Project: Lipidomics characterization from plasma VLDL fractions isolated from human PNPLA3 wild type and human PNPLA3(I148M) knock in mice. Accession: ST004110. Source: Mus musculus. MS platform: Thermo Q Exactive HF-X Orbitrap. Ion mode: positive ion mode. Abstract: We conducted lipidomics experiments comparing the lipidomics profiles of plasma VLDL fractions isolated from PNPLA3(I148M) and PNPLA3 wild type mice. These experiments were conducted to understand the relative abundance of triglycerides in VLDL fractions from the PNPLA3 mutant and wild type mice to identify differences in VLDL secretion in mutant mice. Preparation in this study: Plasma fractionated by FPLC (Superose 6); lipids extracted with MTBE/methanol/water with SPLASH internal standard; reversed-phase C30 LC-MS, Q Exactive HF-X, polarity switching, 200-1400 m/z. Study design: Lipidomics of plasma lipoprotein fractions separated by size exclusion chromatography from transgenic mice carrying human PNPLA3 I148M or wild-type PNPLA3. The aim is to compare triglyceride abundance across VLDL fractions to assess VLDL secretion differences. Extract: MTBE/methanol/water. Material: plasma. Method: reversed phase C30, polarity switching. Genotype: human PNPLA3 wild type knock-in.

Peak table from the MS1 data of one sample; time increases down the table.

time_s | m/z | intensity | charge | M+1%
1331 | 211.1804 | 2.3e5 | - | -
1331 | 344.1761 | 2.2e5 | - | -
1331 | 207.1493 | 2.0e5 | - | -
1331 | 269.1607 | 1.9e5 | - | -
1331 | 406.2931 | 1.7e5 | - | -
1331 | 345.1883 | 1.7e5 | - | -
1332 | 355.2816 | 4.7e5 | - | -
1332 | 760.6666 | 2.8e5 | - | -
1332 | 759.6736 | 2.7e5 | - | -
1332 | 276.1192 | 2.1e5 | - | -
1332 | 263.0815 | 1.7e5 | - | -
1332 | 243.1566 | 1.7e5 | - | -
1333 | 255.1062 | 7.8e5 | - | -
1333 | 250.1777 | 6.7e5 | - | -
1333 | 310.2352 | 4.2e5 | - | -
1333 | 211.1329 | 4.0e5 | - | -
1333 | 679.5751 | 3.4e5 | 1 | 37
1333 | 409.2550 | 3.2e5 | - | -
1333 | 215.0791 | 3.0e5 | - | -
1333 | 337.1044 | 2.8e5 | - | -
1333 | 413.2662 | 2.8e5 | - | -
1333 | 392.3137 | 2.8e5 | - | -
1333 | 283.2246 | 2.7e5 | - | -
1333 | 233.0789 | 2.7e5 | - | -
1333 | 269.0645 | 2.5e5 | - | -
1333 | 859.7622 | 2.5e5 | - | -
1333 | 730.6526 | 2.5e5 | - | -
1333 | 923.8389 | 2.4e5 | - | -
1333 | 341.2662 | 2.3e5 | - | -
1333 | 207.0853 | 2.3e5 | - | -
1333 | 857.7567 | 2.1e5 | - | -
1333 | 443.1831 | 1.8e5 | - | -
1333 | 453.3979 | 1.7e5 | - | -
1334 | 408.3086 | 8.8e5 | 1 | 30
1334 | 725.6085 | 8.3e5 | - | -
1334 | 675.6076 | 8.1e5 | 1 | 49
1334 | 371.3684 | 6.8e5 | 1 | 37
1334 | 1006.8609 | 5.2e5 | - | -
1334 | 371.2769 | 5.1e5 | - | -
1334 | 257.1244 | 4.2e5 | - | -
1334 | 374.3028 | 3.5e5 | - | -
1334 | 229.1997 | 3.2e5 | - | -
1334 | 406.3291 | 3.0e5 | - | -
1334 | 517.2568 | 2.8e5 | - | -
1334 | 213.1098 | 2.5e5 | - | -
1334 | 215.1256 | 2.4e5 | - | -
1334 | 399.3083 | 2.3e5 | - | -
1334 | 365.1359 | 2.0e5 | - | -
1334 | 986.8901 | 1.8e5 | - | -
1334 | 270.1424 | 1.8e5 | - | -
1334 | 308.2432 | 1.7e5 | - | -
1335 | 790.6867 | 6.9e5 | - | -
1335 | 261.1097 | 4.5e5 | - | -
1335 | 376.3186 | 3.8e5 | - | -
1335 | 237.0959 | 3.7e5 | - | -
1335 | 415.2114 | 3.2e5 | - | -
1335 | 275.1235 | 3.2e5 | - | -
1335 | 227.1003 | 3.1e5 | - | -
1335 | 350.2665 | 3.1e5 | - | -
1335 | 688.6381 | 2.7e5 | - | -
1335 | 260.1353 | 2.6e5 | - | -
1335 | 962.8555 | 2.6e5 | 1 | 72
1335 | 259.1401 | 2.5e5 | - | -
1335 | 725.6883 | 2.4e5 | - | -
1335 | 373.1833 | 2.2e5 | - | -
1335 | 344.2280 | 2.2e5 | - | -
1335 | 551.2405 | 1.9e5 | - | -
1335 | 251.1115 | 4.1e5 | - | -
1335 | 752.5206 | 3.2e5 | - | -
1335 | 213.0982 | 3.0e5 | - | -
1335 | 279.1063 | 2.9e5 | - | -
1335 | 717.6127 | 2.7e5 | - | -
1335 | 254.1244 | 2.6e5 | - | -
1335 | 919.8528 | 2.4e5 | - | -
1335 | 299.1098 | 2.4e5 | - | -
1335 | 1071.9394 | 2.4e5 | - | -
1335 | 913.8416 | 2.4e5 | - | -
1335 | 739.5732 | 2.4e5 | - | -
1336 | 395.3679 | 6.6e5 | - | -
1336 | 215.1139 | 4.3e5 | - | -
1336 | 697.5899 | 2.6e5 | - | -
1337 | 360.1805 | 1.8e5 | - | -
1338 | 268.0143 | 6.4e5 | - | -
1338 | 991.9219 | 6.2e5 | - | -
1338 | 469.3929 | 2.1e5 | - | -
1339 | 392.2878 | 5.9e5 | - | -
1339 | 339.0512 | 4.9e5 | - | -
1339 | 261.2422 | 4.9e5 | - | -
1339 | 521.5054 | 3.5e5 | - | -
1340 | 454.3741 | 1.2e6 | - | -
1340 | 664.4577 | 1.1e6 | - | -
1340 | 369.2157 | 6.5e5 | - | -
1340 | 220.2140 | 5.6e5 | - | -
1341 | 285.2573 | 1.1e6 | - | -
1341 | 681.4840 | 8.2e5 | - | -
1341 | 722.6456 | 7.8e5 | - | -
1341 | 723.5112 | 5.5e5 | - | -
1341 | 333.1881 | 5.0e5 | - | -
1341 | 687.5476 | 4.7e5 | - | -
1341 | 229.1547 | 4.5e5 | - | -
1342 | 299.2733 | 1.1e6 | - | -
1342 | 683.6091 | 9.8e5 | - | -
1342 | 387.3811 | 8.9e5 | - | -
1342 | 235.2419 | 8.6e5 | - | -
1342 | 836.8063 | 8.3e5 | - | -
1342 | 255.2106 | 6.1e5 | - | -
1342 | 231.2106 | 5.8e5 | - | -
1342 | 369.6123 | 5.7e5 | - | -
1342 | 565.5372 | 3.8e5 | - | -
1342 | 286.2376 | 2.7e5 | - | -
1343 | 837.8104 | 1.0e6 | - | -
1343 | 248.2452 | 9.7e5 | - | -
1343 | 327.3042 | 9.6e5 | - | -
1343 | 224.7856 | 8.9e5 | - | -
1343 | 207.2106 | 8.6e5 | - | -
1343 | 493.4733 | 7.0e5 | - | -
1343 | 249.2575 | 6.8e5 | - | -
1343 | 282.1174 | 3.6e5 | - | -
1343 | 367.2298 | 3.6e5 | - | -
1343 | 248.0454 | 3.2e5 | - | -
1343 | 369.4757 | 6.9e5 | - | -
1343 | 241.1950 | 6.3e5 | - | -
1343 | 367.3362 | 4.8e5 | - | -
1343 | 265.0907 | 4.2e5 | - | -
1343 | 455.3774 | 2.9e5 | - | -
1344 | 673.5816 | 7.3e5 | - | -
1344 | 521.5056 | 3.6e5 | - | -
1345 | 424.3633 | 9.3e5 | - | -
1345 | 697.5900 | 7.6e5 | - | -
1345 | 468.3899 | 7.2e5 | - | -
1345 | 244.1656 | 3.7e5 | - | -
1346 | 967.8815 | 5.6e5 | 1 | 79
1346 | 270.2426 | 5.5e5 | - | -
1346 | 274.2739 | 5.4e5 | - | -
1346 | 419.3155 | 5.1e5 | - | -
1346 | 963.9065 | 4.6e5 | - | -
1346 | 533.5412 | 2.9e5 | - | -
1346 | 477.4779 | 2.2e5 | - | -
1346 | 701.7283 | 2.1e5 | - | -
1346 | 209.1650 | 1.8e5 | - | -
1347 | 810.7905 | 6.4e5 | 1 | 48
1347 | 231.0936 | 4.4e5 | - | -
1347 | 918.8489 | 2.4e5 | - | -
1347 | 384.3475 | 2.3e5 | - | -
1347 | 360.1806 | 1.9e5 | - | -
1347 | 225.2074 | 1.9e5 | - | -
1348 | 645.6658 | 2.3e5 | - | -
1349 | 790.6867 | 6.2e5 | - | -
1349 | 512.3011 | 3.3e5 | - | -
1349 | 202.1439 | 1.7e5 | - | -
1349 | 452.3947 | 6.9e5 | - | -
1349 | 1071.0611 | 2.1e5 | - | -
1349 | 549.4819 | 1.7e5 | - | -
1350 | 685.5912 | 6.1e5 | 1 | 56
1350 | 751.5182 | 5.7e5 | 1 | 45
1350 | 964.8674 | 5.2e5 | 1 | 77
1350 | 257.1244 | 4.7e5 | - | -
1350 | 914.8540 | 4.6e5 | 1 | 69
1350 | 751.6713 | 3.0e5 | - | -
1350 | 875.7553 | 2.5e5 | - | -
1351 | 774.6924 | 4.9e5 | 1 | 34
1351 | 241.1295 | 2.4e5 | - | -
1351 | 859.7622 | 2.0e5 | - | -
1351 | 308.2432 | 1.8e5 | - | -
1352 | 706.6502 | 7.1e5 | 1 | 56
1353 | 958.8804 | 4.1e5 | - | -
1353 | 409.2549 | 3.4e5 | - | -
1353 | 748.5248 | 2.8e5 | - | -
1353 | 1071.9400 | 2.2e5 | - | -
1353 | 255.1450 | 2.0e5 | - | -
1353 | 407.3350 | 1.8e5 | - | -
1353 | 242.1248 | 1.7e5 | - | -
1354 | 745.6567 | 5.9e5 | - | -
1354 | 654.6190 | 2.9e5 | 1 | 51
1354 | 966.8814 | 2.4e5 | - | -
1354 | 373.1833 | 1.9e5 | - | -
1354 | 757.6933 | 1.7e5 | - | -
1355 | 371.3685 | 6.6e5 | 1 | 32
1355 | 230.1241 | 1.8e5 | - | -
1355 | 547.2891 | 1.7e5 | - | -
1356 | 254.0941 | 5.4e5 | - | -
1357 | 938.8551 | 9.8e5 | 1 | 78
1357 | 269.0647 | 2.6e5 | - | -
1357 | 361.0336 | 1.6e5 | - | -
1358 | 272.1548 | 3.7e5 | - | -
1358 | 337.1046 | 3.5e5 | - | -
1358 | 785.6889 | 2.8e5 | - | -
1359 | 215.0792 | 4.3e5 | - | -
1359 | 227.1003 | 3.4e5 | - | -
1359 | 299.1098 | 3.1e5 | - | -
1359 | 720.6672 | 3.0e5 | 1 | 47
1359 | 266.1727 | 2.5e5 | - | -
1359 | 210.0851 | 1.9e5 | - | -
1359 | 255.1063 | 1.0e6 | - | -
1359 | 213.1097 | 3.4e5 | - | -
1359 | 409.3123 | 3.1e5 | - | -
1359 | 814.7163 | 1.9e5 | - | -
1359 | 432.2385 | 1.7e5 | - | -
1360 | 376.3186 | 4.5e5 | - | -
1360 | 374.3029 | 3.9e5 | - | -
